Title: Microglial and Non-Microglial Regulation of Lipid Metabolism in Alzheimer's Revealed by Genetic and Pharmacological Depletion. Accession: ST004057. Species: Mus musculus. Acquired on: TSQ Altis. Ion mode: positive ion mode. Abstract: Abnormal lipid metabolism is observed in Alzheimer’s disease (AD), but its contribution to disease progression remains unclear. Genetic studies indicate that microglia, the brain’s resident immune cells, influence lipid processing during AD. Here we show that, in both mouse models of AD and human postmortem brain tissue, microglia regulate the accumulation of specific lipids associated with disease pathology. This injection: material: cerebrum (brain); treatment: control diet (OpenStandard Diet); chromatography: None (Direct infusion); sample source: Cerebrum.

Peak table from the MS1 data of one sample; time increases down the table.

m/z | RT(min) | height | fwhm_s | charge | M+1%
691.1 | 9.67 | 2.9e5 | 13 | - | -
493.3 | 9.67 | 2.7e5 | 60 | - | -
750.2 | 9.70 | 5.7e5 | 26 | - | -
419.2 | 9.70 | 3.4e5 | 60 | - | -
688.9 | 9.70 | 3.0e5 | 14 | - | -
383.2 | 9.72 | 3.9e5 | 60 | - | -
825.3 | 9.72 | 3.3e5 | 13 | - | -
899.0 | 9.72 | 3.0e5 | 17 | - | -
627.3 | 9.72 | 2.7e5 | 178 | - | -
947.8 | 9.72 | 2.7e5 | 40 | - | -
717.3 | 9.74 | 3.3e5 | 161 | - | -
580.4 | 9.74 | 3.1e5 | 53 | - | -
896.8 | 9.76 | 4.3e5 | 8 | - | -
364.3 | 9.78 | 1.2e6 | 60 | - | -
405.2 | 9.78 | 5.1e5 | 60 | - | -
447.2 | 9.78 | 4.1e5 | 60 | - | -
521.2 | 9.78 | 3.0e5 | 189 | - | -
933.5 | 9.78 | 2.6e5 | 148 | - | -
417.2 | 9.80 | 4.9e5 | 60 | - | -
471.2 | 9.80 | 3.2e5 | 60 | - | -
689.4 | 9.80 | 3.2e5 | 206 | - | -
728.1 | 9.80 | 2.9e5 | 149 | - | -
905.6 | 9.80 | 2.8e5 | 335 | - | -
990.8 | 9.80 | 2.7e5 | 20 | - | -
377.2 | 9.83 | 3.4e6 | 60 | - | -
953.7 | 9.83 | 2.7e5 | 144 | - | -
365.2 | 9.85 | 2.6e6 | 60 | 1 | 26
599.1 | 9.85 | 4.3e5 | 27 | - | -
920.6 | 9.85 | 3.1e5 | 369 | 1 | 63
859.3 | 9.85 | 2.7e5 | 9 | - | -
864.6 | 9.87 | 3.8e5 | 331 | - | -
688.4 | 9.87 | 3.4e5 | 22 | - | -
487.3 | 9.87 | 3.3e5 | 59 | - | -
908.3 | 9.87 | 2.8e5 | 132 | - | -
705.5 | 9.87 | 2.8e5 | 328 | - | -
690.2 | 9.87 | 2.7e5 | 14 | - | -
397.2 | 9.89 | 6.9e5 | 60 | 1 | 32
748.9 | 9.89 | 5.8e5 | 25 | - | -
379.2 | 9.89 | 5.3e5 | 60 | - | -
422.2 | 9.89 | 4.6e5 | 60 | - | -
451.1 | 9.89 | 4.4e5 | 60 | - | -
391.2 | 9.89 | 4.3e5 | 60 | - | -
355.2 | 9.89 | 4.2e5 | 60 | - | -
427.2 | 9.89 | 4.0e5 | 60 | - | -
896.4 | 9.89 | 3.8e5 | 191 | - | -
423.2 | 9.89 | 2.9e5 | 60 | - | -
973.4 | 9.89 | 2.7e5 | 152 | - | -
441.2 | 9.89 | 2.6e5 | 60 | - | -
381.2 | 9.89 | 2.6e5 | 60 | - | -
619.1 | 9.89 | 2.6e5 | 192 | - | -
351.2 | 9.91 | 1.2e6 | 60 | - | -
393.2 | 9.91 | 1.2e6 | 60 | - | -
425.2 | 9.91 | 7.3e5 | 60 | 1 | 35
491.3 | 9.91 | 4.4e5 | 60 | - | -
433.2 | 9.91 | 4.0e5 | 60 | - | -
481.2 | 9.91 | 3.8e5 | 60 | - | -
569.3 | 9.91 | 3.1e5 | 204 | - | -
407.2 | 9.91 | 2.8e5 | 60 | - | -
387.1 | 9.91 | 2.8e5 | 60 | - | -
941.4 | 9.91 | 2.8e5 | 9 | - | -
777.9 | 9.93 | 6.7e5 | 10 | - | -
477.2 | 9.93 | 4.0e5 | 60 | - | -
443.2 | 9.93 | 3.2e5 | 60 | - | -
969.4 | 9.93 | 3.0e5 | 159 | - | -
985.6 | 9.93 | 2.9e5 | 163 | - | -
875.6 | 9.93 | 2.7e5 | 177 | - | -
988.1 | 9.93 | 2.7e5 | 148 | - | -
975.1 | 9.93 | 2.7e5 | 22 | - | -
376.2 | 9.96 | 3.6e5 | 60 | - | -
729.7 | 9.96 | 3.3e5 | 162 | - | -
629.2 | 9.96 | 3.1e5 | 135 | - | -
886.7 | 9.96 | 3.0e5 | 147 | - | -
872.4 | 9.96 | 3.0e5 | 133 | - | -
432.2 | 9.96 | 2.9e5 | 60 | - | -
710.3 | 9.98 | 7.8e5 | 126 | - | -
898.4 | 9.98 | 3.7e5 | 22 | - | -
439.2 | 9.98 | 3.7e5 | 60 | - | -
994.1 | 9.98 | 3.2e5 | 153 | - | -
749.9 | 9.98 | 3.0e5 | 133 | - | -
873.6 | 9.98 | 2.8e5 | 172 | - | -
639.4 | 9.98 | 2.8e5 | 169 | - | -
993.1 | 9.98 | 2.6e5 | 142 | - | -
466.2 | 10.00 | 3.9e5 | 60 | - | -
361.2 | 10.00 | 3.7e5 | 60 | - | -
892.8 | 10.00 | 3.1e5 | 128 | - | -
880.4 | 10.02 | 2.8e5 | 139 | - | -
968.0 | 10.02 | 2.7e5 | 172 | - | -
659.4 | 10.02 | 2.7e5 | 125 | - | -
907.7 | 12.03 | 3.0e5 | 192 | - | -
934.7 | 12.03 | 2.8e5 | 148 | - | -
938.4 | 12.03 | 2.6e5 | 133 | - | -
746.2 | 12.04 | 7.6e5 | 129 | - | -
899.2 | 12.04 | 3.0e5 | 131 | - | -
868.8 | 12.04 | 2.6e5 | 7 | - | -
878.6 | 12.06 | 3.4e5 | 167 | - | -
970.4 | 12.06 | 3.0e5 | 183 | - | -
894.2 | 12.06 | 2.9e5 | 138 | - | -
998.2 | 12.06 | 2.7e5 | 133 | - | -
614.4 | 12.06 | 2.7e5 | 157 | - | -
704.1 | 12.06 | 2.7e5 | 127 | - | -
